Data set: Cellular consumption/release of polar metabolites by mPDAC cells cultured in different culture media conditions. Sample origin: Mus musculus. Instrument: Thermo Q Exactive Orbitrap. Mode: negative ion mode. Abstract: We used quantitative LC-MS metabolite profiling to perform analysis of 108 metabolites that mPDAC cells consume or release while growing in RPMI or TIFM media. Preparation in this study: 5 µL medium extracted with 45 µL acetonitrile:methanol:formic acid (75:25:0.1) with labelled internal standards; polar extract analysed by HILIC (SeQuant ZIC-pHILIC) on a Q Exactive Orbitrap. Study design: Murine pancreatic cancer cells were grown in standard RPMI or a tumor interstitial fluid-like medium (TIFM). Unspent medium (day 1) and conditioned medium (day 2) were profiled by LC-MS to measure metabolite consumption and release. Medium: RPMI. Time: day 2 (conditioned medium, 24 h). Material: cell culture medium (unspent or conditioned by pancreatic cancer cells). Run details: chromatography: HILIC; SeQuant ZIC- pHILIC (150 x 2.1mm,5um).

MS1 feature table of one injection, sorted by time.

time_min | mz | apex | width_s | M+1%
10.61 | 340.943 | 3.5e4 | 28 | -
10.61 | 201.053 | 3.2e4 | 9 | -
10.61 | 85.187 | 2.5e4 | 26 | -
10.61 | 175.063 | 2.4e4 | 14 | -
10.61 | 115.967 | 2.4e4 | 17 | -
10.61 | 130.846 | 2.0e4 | 21 | -
10.63 | 269.083 | 1.5e5 | 11 | -
10.63 | 136.057 | 1.2e5 | 13 | -
10.63 | 191.021 | 1.1e5 | 31 | -
10.63 | 154.013 | 8.9e4 | 17 | -
10.63 | 159.516 | 6.5e4 | 19 | -
10.63 | 144.068 | 5.5e4 | 36 | -
10.63 | 313.047 | 4.4e4 | 14 | -
10.63 | 115.971 | 3.7e4 | 11 | -
10.63 | 315.090 | 3.5e4 | 8 | -
10.63 | 668.583 | 3.2e4 | 10 | -
10.63 | 340.996 | 3.0e4 | 8 | -
10.63 | 287.175 | 2.6e4 | 24 | -
10.63 | 173.010 | 2.5e4 | 13 | -
10.65 | 132.037 | 1.4e5 | 11 | -
10.65 | 132.026 | 1.4e5 | 14 | -
10.65 | 179.031 | 9.7e4 | 12 | -
10.65 | 121.038 | 5.4e4 | 8 | -
10.65 | 197.041 | 3.9e4 | 13 | -
10.65 | 159.577 | 3.7e4 | 13 | -
10.65 | 463.879 | 3.7e4 | 6 | -
10.65 | 295.000 | 3.0e4 | 13 | -
10.65 | 340.593 | 2.9e4 | 12 | -
10.65 | 235.971 | 2.8e4 | 10 | -
10.65 | 157.052 | 2.8e4 | 31 | -
10.65 | 261.011 | 2.5e4 | 10 | -
10.65 | 75.037 | 2.4e4 | 11 | -
10.65 | 668.556 | 2.4e4 | 10 | -
10.65 | 98.812 | 2.3e4 | 7 | -
10.65 | 132.022 | 2.2e4 | 10 | -
10.65 | 506.353 | 2.1e4 | 18 | -
10.67 | 118.034 | 1.4e5 | 8 | -
10.67 | 115.004 | 1.3e5 | 12 | -
10.67 | 88.041 | 1.1e5 | 15 | -
10.67 | 136.028 | 1.0e5 | 14 | -
10.67 | 136.023 | 7.7e4 | 6 | -
10.67 | 136.063 | 7.4e4 | 5 | -
10.67 | 133.028 | 5.6e4 | 14 | -
10.67 | 638.075 | 4.8e4 | 11 | -
10.67 | 339.043 | 3.6e4 | 12 | -
10.67 | 413.986 | 3.3e4 | 11 | -
10.67 | 312.016 | 3.1e4 | 17 | -
10.67 | 132.050 | 2.8e4 | 15 | -
10.67 | 127.062 | 2.3e4 | 12 | -
10.67 | 184.969 | 2.2e4 | 15 | -
10.67 | 464.166 | 2.1e4 | 8 | -
10.69 | 136.052 | 1.2e5 | 12 | -
10.69 | 136.054 | 9.0e4 | 12 | -
10.69 | 123.038 | 6.8e4 | 12 | -
10.69 | 136.003 | 4.4e4 | 15 | -
10.69 | 320.997 | 3.8e4 | 8 | -
10.69 | 159.459 | 3.1e4 | 18 | -
10.69 | 165.602 | 2.1e4 | 18 | -
10.69 | 85.193 | 2.0e4 | 17 | -
10.71 | 158.027 | 2.3e5 | 15 | -
10.71 | 383.976 | 1.0e5 | 26 | 29
10.71 | 198.019 | 8.3e4 | 13 | -
10.71 | 196.040 | 6.5e4 | 18 | -
10.71 | 317.061 | 5.8e4 | 12 | -
10.71 | 220.028 | 4.5e4 | 15 | -
10.71 | 309.008 | 4.3e4 | 17 | -
10.71 | 117.058 | 4.1e4 | 16 | -
10.71 | 256.238 | 4.1e4 | 31 | -
10.71 | 192.015 | 4.0e4 | 14 | -
10.71 | 369.979 | 3.9e4 | 20 | -
10.71 | 662.406 | 3.6e4 | 21 | -
10.71 | 490.203 | 3.1e4 | 10 | -
10.71 | 236.046 | 3.0e4 | 8 | -
10.71 | 865.188 | 2.9e4 | 17 | -
10.71 | 523.368 | 2.4e4 | 10 | -
10.73 | 311.011 | 1.8e5 | 18 | -
10.73 | 363.986 | 1.3e5 | 13 | 12
10.73 | 312.008 | 1.1e5 | 19 | -
10.73 | 128.046 | 7.9e4 | 10 | -
10.73 | 166.016 | 7.8e4 | 10 | -
10.73 | 353.152 | 6.5e4 | 20 | -
10.73 | 136.086 | 4.2e4 | 19 | -
10.73 | 146.029 | 3.6e4 | 25 | -
10.73 | 465.966 | 2.8e4 | 27 | -
10.73 | 227.130 | 2.4e4 | 24 | -
10.73 | 123.990 | 2.4e4 | 36 | -
10.73 | 586.757 | 2.4e4 | 12 | -
10.73 | 469.740 | 2.3e4 | 6 | -
10.73 | 273.885 | 2.1e4 | 7 | -
10.73 | 85.250 | 2.0e4 | 37 | -
10.75 | 122.026 | 4.2e4 | 77 | -
10.75 | 307.102 | 3.9e4 | 10 | -
10.75 | 362.998 | 3.2e4 | 11 | -
10.77 | 253.034 | 9.2e4 | 13 | -
10.77 | 277.966 | 5.1e4 | 28 | -
10.77 | 638.055 | 4.1e4 | 18 | -
10.77 | 263.992 | 4.0e4 | 13 | -
10.77 | 113.045 | 2.9e4 | 13 | -
10.79 | 308.101 | 1.8e5 | 14 | 15
10.79 | 285.021 | 6.1e4 | 12 | -
10.79 | 274.106 | 4.5e4 | 13 | -
10.79 | 385.043 | 3.3e4 | 8 | -
10.81 | 355.013 | 2.3e5 | 12 | 12
10.81 | 183.051 | 1.3e5 | 10 | -
10.81 | 432.991 | 1.2e5 | 12 | 24
10.81 | 140.920 | 3.7e4 | 36 | -
10.81 | 553.823 | 2.9e4 | 8 | -
10.81 | 389.986 | 2.5e4 | 20 | -
10.83 | 118.042 | 2.1e5 | 16 | -
10.83 | 175.026 | 1.9e5 | 14 | -
10.83 | 623.138 | 1.3e5 | 13 | -
10.83 | 184.969 | 3.7e4 | 24 | -
10.83 | 210.093 | 3.0e4 | 11 | -
10.83 | 134.866 | 2.9e4 | 23 | -
10.83 | 303.016 | 2.6e4 | 6 | -
10.83 | 74.025 | 2.3e4 | 14 | -
10.83 | 335.029 | 2.3e4 | 18 | -
10.83 | 332.061 | 2.1e4 | 7 | -
10.85 | 325.030 | 1.7e5 | 19 | -
10.85 | 94.978 | 1.4e5 | 14 | -
10.85 | 188.941 | 8.5e4 | 22 | -
10.85 | 228.934 | 5.0e4 | 13 | -
10.85 | 181.057 | 3.7e4 | 6 | -
10.85 | 300.978 | 2.6e4 | 20 | -
10.85 | 179.040 | 2.3e4 | 8 | -
10.85 | 281.140 | 2.3e4 | 12 | -
10.85 | 181.023 | 2.3e4 | 7 | -
10.85 | 81.046 | 2.1e4 | 34 | -
10.87 | 180.062 | 1.7e5 | 16 | -
10.87 | 131.047 | 1.2e5 | 31 | -
10.87 | 276.934 | 7.2e4 | 30 | -
10.87 | 151.045 | 6.3e4 | 14 | -
10.87 | 298.916 | 4.9e4 | 23 | -
10.87 | 142.918 | 4.0e4 | 18 | -
10.87 | 156.945 | 3.8e4 | 20 | -
10.87 | 354.029 | 3.6e4 | 11 | -
10.87 | 645.118 | 3.0e4 | 10 | -
10.87 | 196.905 | 2.8e4 | 23 | -
10.87 | 274.882 | 2.5e4 | 19 | -
10.87 | 220.938 | 2.4e4 | 13 | -
10.87 | 251.006 | 2.3e4 | 8 | -
10.87 | 206.952 | 2.1e4 | 14 | -
10.89 | 134.037 | 8.9e4 | 13 | -
10.89 | 234.923 | 8.1e4 | 17 | -
10.89 | 281.013 | 7.6e4 | 12 | -
10.89 | 166.959 | 6.7e4 | 25 | -
10.89 | 326.015 | 6.2e4 | 12 | -
10.89 | 237.952 | 4.4e4 | 19 | -
10.89 | 334.000 | 2.8e4 | 14 | -
10.89 | 233.976 | 2.5e4 | 36 | -
10.89 | 138.021 | 2.3e4 | 25 | -
10.89 | 123.057 | 2.1e4 | 18 | -
10.89 | 215.035 | 2.0e4 | 14 | -
10.91 | 286.914 | 1.9e5 | 14 | -
10.91 | 252.886 | 1.7e5 | 28 | -
10.91 | 132.924 | 7.2e4 | 35 | -
10.91 | 311.904 | 6.1e4 | 13 | -
10.91 | 403.008 | 4.3e4 | 13 | -
10.91 | 278.002 | 4.1e4 | 16 | -
10.91 | 312.901 | 4.0e4 | 14 | -
10.91 | 287.914 | 3.6e4 | 12 | -
10.91 | 134.974 | 3.0e4 | 23 | -
10.91 | 192.913 | 2.6e4 | 37 | -
10.91 | 358.883 | 2.5e4 | 11 | -
10.91 | 116.036 | 2.3e4 | 11 | -
10.91 | 293.893 | 2.2e4 | 8 | -
10.91 | 103.016 | 2.1e4 | 31 | -
10.91 | 335.905 | 2.1e4 | 16 | -
10.93 | 233.926 | 1.3e5 | 16 | -
10.93 | 209.936 | 9.3e4 | 17 | -
10.93 | 292.893 | 8.2e4 | 14 | -
10.93 | 122.968 | 6.7e4 | 22 | -
10.93 | 195.907 | 6.5e4 | 47 | -
10.93 | 336.901 | 6.2e4 | 24 | -
10.93 | 197.960 | 5.1e4 | 70 | -
10.93 | 370.872 | 3.5e4 | 16 | -
10.93 | 242.963 | 3.0e4 | 35 | -
10.93 | 320.898 | 2.4e4 | 18 | -
10.93 | 171.068 | 2.3e4 | 32 | -
10.93 | 136.938 | 2.2e4 | 6 | -
10.93 | 255.883 | 2.0e4 | 10 | -
10.95 | 198.956 | 1.9e5 | 80 | -
10.95 | 254.884 | 1.4e5 | 28 | -
10.95 | 116.929 | 1.4e5 | 24 | -
10.95 | 313.933 | 1.4e5 | 19 | -
10.95 | 94.984 | 1.2e5 | 25 | -
10.95 | 288.911 | 1.0e5 | 11 | -
10.95 | 258.923 | 6.7e4 | 28 | -
10.95 | 411.093 | 5.1e4 | 19 | -
10.95 | 80.917 | 4.4e4 | 30 | -
10.95 | 162.961 | 4.3e4 | 18 | -
10.95 | 330.864 | 3.5e4 | 25 | -
10.95 | 94.993 | 3.5e4 | 19 | -
10.95 | 166.027 | 2.8e4 | 31 | -
10.95 | 341.112 | 2.8e4 | 25 | -
10.95 | 188.094 | 2.8e4 | 26 | -
10.95 | 391.911 | 2.5e4 | 12 | -
10.95 | 159.068 | 2.2e4 | 18 | -
10.95 | 268.904 | 2.1e4 | 8 | -
10.95 | 127.898 | 2.0e4 | 17 | -
10.97 | 296.040 | 1.1e5 | 18 | -
10.97 | 236.955 | 7.4e4 | 18 | -
10.97 | 320.014 | 6.7e4 | 20 | -
10.97 | 263.146 | 4.5e4 | 13 | -
10.97 | 155.948 | 4.4e4 | 17 | -
10.97 | 78.919 | 4.1e4 | 31 | -
10.97 | 298.095 | 4.1e4 | 13 | -
10.97 | 364.892 | 2.7e4 | 12 | -
10.97 | 172.971 | 2.6e4 | 18 | -
10.97 | 78.967 | 2.2e4 | 13 | -
10.97 | 162.050 | 2.1e4 | 10 | -
10.97 | 74.994 | 2.1e4 | 36 | -
10.99 | 96.986 | 1.1e5 | 28 | -
10.99 | 272.885 | 8.6e4 | 37 | -
10.99 | 211.933 | 3.4e4 | 16 | -
10.99 | 137.992 | 3.4e4 | 62 | -
10.99 | 199.956 | 3.0e4 | 38 | -
10.99 | 74.007 | 2.7e4 | 6 | -
10.99 | 177.042 | 2.6e4 | 24 | -
10.99 | 460.963 | 2.5e4 | 10 | -
10.99 | 137.988 | 2.4e4 | 22 | -
10.99 | 77.970 | 2.2e4 | 22 | -
11.01 | 178.052 | 1.0e5 | 13 | -
11.01 | 300.993 | 7.7e4 | 12 | -
11.01 | 490.963 | 5.1e4 | 11 | -
11.01 | 84.012 | 2.6e4 | 12 | -
11.01 | 189.078 | 2.5e4 | 22 | -
11.01 | 135.031 | 2.5e4 | 16 | -
11.01 | 212.930 | 2.5e4 | 19 | -
11.03 | 151.986 | 7.5e4 | 12 | -
11.03 | 286.164 | 7.2e4 | 11 | -
11.03 | 249.028 | 5.7e4 | 10 | -
11.03 | 366.966 | 5.1e4 | 12 | -
11.03 | 523.008 | 4.9e4 | 7 | -
11.03 | 544.989 | 4.3e4 | 8 | -
11.03 | 314.933 | 2.3e4 | 14 | -
11.03 | 257.927 | 2.0e4 | 28 | -
11.05 | 501.026 | 8.0e4 | 7 | -
11.05 | 479.044 | 5.2e4 | 7 | -
11.05 | 94.985 | 5.1e4 | 16 | -
11.05 | 332.862 | 3.4e4 | 23 | -
11.05 | 246.029 | 2.7e4 | 10 | -
11.05 | 262.996 | 2.7e4 | 13 | -
11.05 | 662.393 | 2.1e4 | 10 | -
11.05 | 175.062 | 2.0e4 | 14 | -
11.07 | 412.985 | 1.1e5 | 11 | 20
11.07 | 94.990 | 6.0e4 | 17 | -
11.07 | 342.993 | 3.0e4 | 11 | -
11.07 | 269.015 | 2.7e4 | 11 | -
11.09 | 396.960 | 2.2e5 | 8 | 16
11.09 | 401.977 | 7.8e4 | 10 | -
11.09 | 175.986 | 4.7e4 | 28 | -
11.09 | 94.995 | 2.5e4 | 8 | -
11.09 | 269.121 | 2.3e4 | 10 | -
11.09 | 124.020 | 2.2e4 | 24 | -
11.09 | 474.937 | 2.1e4 | 7 | -
11.11 | 120.013 | 2.4e5 | 17 | -
11.11 | 164.040 | 2.4e5 | 10 | -
11.11 | 323.999 | 2.3e5 | 8 | -
11.11 | 149.029 | 2.0e5 | 8 | -
11.11 | 160.026 | 1.2e5 | 11 | -
11.11 | 145.009 | 1.2e5 | 8 | -
11.11 | 145.010 | 1.1e5 | 10 | -
11.11 | 152.036 | 6.5e4 | 10 | -
11.11 | 165.043 | 6.0e4 | 11 | -
11.11 | 344.980 | 5.0e4 | 11 | -
11.11 | 144.031 | 4.9e4 | 60 | -
11.11 | 145.008 | 4.5e4 | 10 | -
11.11 | 172.027 | 4.4e4 | 23 | -
11.11 | 304.119 | 2.8e4 | 10 | -
11.11 | 139.977 | 2.4e4 | 24 | -
11.11 | 349.996 | 2.3e4 | 7 | -
11.11 | 253.059 | 2.1e4 | 11 | -
11.13 | 78.959 | 1.0e5 | 5 | -
11.13 | 334.102 | 9.3e4 | 12 | -
11.13 | 236.046 | 7.1e4 | 11 | -
11.13 | 352.112 | 6.5e4 | 8 | -
11.13 | 232.030 | 6.3e4 | 10 | -
11.13 | 358.978 | 5.8e4 | 5 | -
11.13 | 307.118 | 4.1e4 | 10 | -
11.13 | 422.957 | 3.6e4 | 7 | -
11.13 | 294.908 | 2.1e4 | 12 | -
11.15 | 426.893 | 2.4e5 | 5 | -
11.15 | 270.937 | 1.8e5 | 5 | -
11.15 | 253.926 | 1.3e5 | 5 | -
11.15 | 248.010 | 1.0e5 | 5 | -
11.15 | 390.872 | 8.2e4 | 5 | -
11.15 | 209.069 | 3.1e4 | 12 | -
11.15 | 662.407 | 2.2e4 | 15 | -
11.17 | 272.926 | 2.3e5 | 5 | -
11.17 | 242.993 | 2.0e5 | 5 | -
11.17 | 236.904 | 1.6e5 | 5 | -
11.17 | 412.860 | 9.4e4 | 5 | -
11.17 | 255.915 | 9.0e4 | 5 | -
11.17 | 274.874 | 6.8e4 | 5 | -
11.17 | 296.871 | 4.9e4 | 4 | -
11.17 | 256.912 | 4.8e4 | 5 | -
11.17 | 434.974 | 4.1e4 | 5 | -
11.17 | 256.919 | 4.0e4 | 6 | -
11.17 | 334.024 | 3.2e4 | 5 | -
11.17 | 157.125 | 2.7e4 | 46 | -
11.19 | 394.849 | 2.4e5 | 5 | -
11.19 | 474.816 | 6.3e4 | 9 | -
11.19 | 492.827 | 5.6e4 | 6 | -
11.19 | 430.871 | 5.1e4 | 5 | -
11.19 | 450.090 | 4.5e4 | 6 | -
11.19 | 434.867 | 4.1e4 | 6 | -
11.19 | 401.072 | 2.5e4 | 10 | -
11.19 | 238.913 | 2.3e4 | 6 | -
11.19 | 160.951 | 2.0e4 | 24 | -
11.21 | 96.966 | 6.3e4 | 7 | -
11.21 | 424.025 | 3.4e4 | 8 | -
11.21 | 432.079 | 3.3e4 | 21 | -
11.21 | 350.359 | 2.1e4 | 30 | -
11.21 | 865.189 | 2.0e4 | 19 | -
11.23 | 632.788 | 7.4e4 | 17 | -
11.23 | 197.897 | 5.3e4 | 15 | -
11.23 | 513.827 | 3.7e4 | 11 | -
11.23 | 212.891 | 3.0e4 | 19 | -
11.23 | 779.755 | 2.6e4 | 17 | -
11.23 | 199.949 | 2.0e4 | 21 | -
11.25 | 194.974 | 3.8e4 | 12 | -
11.25 | 194.936 | 3.2e4 | 7 | -
11.25 | 136.951 | 2.4e4 | 31 | -
11.25 | 681.777 | 2.2e4 | 16 | -
11.27 | 510.863 | 2.0e5 | 18 | -
11.27 | 118.952 | 2.0e5 | 18 | -
11.27 | 216.930 | 1.9e5 | 34 | -
11.27 | 414.849 | 1.8e5 | 19 | -
11.27 | 103.004 | 1.6e5 | 13 | -
11.27 | 608.841 | 1.4e5 | 13 | -
11.27 | 201.977 | 8.9e4 | 16 | -
11.27 | 158.927 | 5.7e4 | 11 | -
11.27 | 178.942 | 4.7e4 | 10 | -
11.27 | 278.923 | 4.4e4 | 58 | -
11.27 | 159.511 | 3.2e4 | 6 | -
11.27 | 669.803 | 3.2e4 | 10 | -
11.27 | 514.828 | 3.0e4 | 15 | -
11.27 | 638.035 | 2.9e4 | 11 | -
11.27 | 817.752 | 2.7e4 | 11 | -
11.27 | 612.808 | 2.4e4 | 9 | -
11.27 | 826.779 | 2.3e4 | 12 | -
11.27 | 556.834 | 2.3e4 | 18 | -
11.27 | 178.886 | 2.2e4 | 22 | -
11.27 | 127.949 | 2.1e4 | 19 | -
11.29 | 136.963 | 9.5e4 | 18 | -
11.29 | 180.953 | 8.9e4 | 19 | -
11.29 | 392.907 | 6.6e4 | 12 | -
11.29 | 534.808 | 6.0e4 | 22 | -
11.29 | 804.799 | 5.6e4 | 9 | -
11.29 | 730.765 | 5.2e4 | 15 | -
11.29 | 684.839 | 4.0e4 | 10 | -
11.29 | 496.866 | 3.8e4 | 12 | -
11.29 | 152.928 | 2.6e4 | 11 | -
11.29 | 490.885 | 2.5e4 | 6 | -
11.29 | 106.014 | 2.4e4 | 11 | -
11.29 | 718.792 | 2.3e4 | 15 | -
11.29 | 816.771 | 2.0e4 | 7 | -
11.31 | 586.859 | 1.4e5 | 10 | -
11.31 | 706.821 | 9.7e4 | 12 | -
11.31 | 140.978 | 9.4e4 | 15 | -
11.31 | 200.945 | 6.6e4 | 19 | -
11.31 | 828.743 | 4.6e4 | 13 | -
11.31 | 728.802 | 3.8e4 | 22 | -
11.31 | 902.775 | 3.1e4 | 7 | -
11.31 | 139.981 | 2.9e4 | 17 | -
11.31 | 143.109 | 2.5e4 | 64 | -
11.31 | 73.233 | 2.4e4 | 12 | -
11.31 | 662.393 | 2.3e4 | 27 | -
11.31 | 423.940 | 2.2e4 | 28 | -
11.33 | 96.967 | 2.3e5 | 11 | -
11.33 | 194.939 | 1.4e5 | 27 | -
11.33 | 115.004 | 1.2e5 | 5 | -
11.33 | 96.961 | 1.0e5 | 7 | -
11.33 | 458.856 | 4.5e4 | 18 | -
11.33 | 611.806 | 3.9e4 | 12 | -
11.33 | 806.762 | 3.3e4 | 7 | -
11.33 | 266.970 | 3.1e4 | 10 | -
11.33 | 280.912 | 2.5e4 | 33 | -
11.33 | 159.572 | 2.5e4 | 28 | -
11.33 | 135.046 | 2.0e4 | 45 | -
11.35 | 168.992 | 5.2e4 | 11 | -
11.35 | 326.063 | 4.8e4 | 13 | -
11.35 | 182.998 | 4.5e4 | 13 | -
11.35 | 104.004 | 3.4e4 | 40 | -
11.35 | 767.782 | 2.7e4 | 10 | -
11.35 | 523.380 | 2.5e4 | 39 | -
11.37 | 127.898 | 2.4e4 | 39 | -
11.37 | 159.966 | 2.4e4 | 12 | -
11.39 | 332.984 | 1.2e5 | 10 | -
11.39 | 572.794 | 4.0e4 | 11 | -
11.39 | 865.158 | 2.3e4 | 13 | -
11.41 | 137.023 | 2.0e5 | 13 | -
11.41 | 137.022 | 9.0e4 | 11 | -
11.41 | 96.978 | 8.6e4 | 13 | -
11.41 | 137.012 | 5.8e4 | 7 | -
11.41 | 532.845 | 5.3e4 | 15 | -
11.41 | 133.021 | 5.3e4 | 10 | -
11.41 | 198.919 | 3.0e4 | 25 | -
11.41 | 121.030 | 3.0e4 | 22 | -
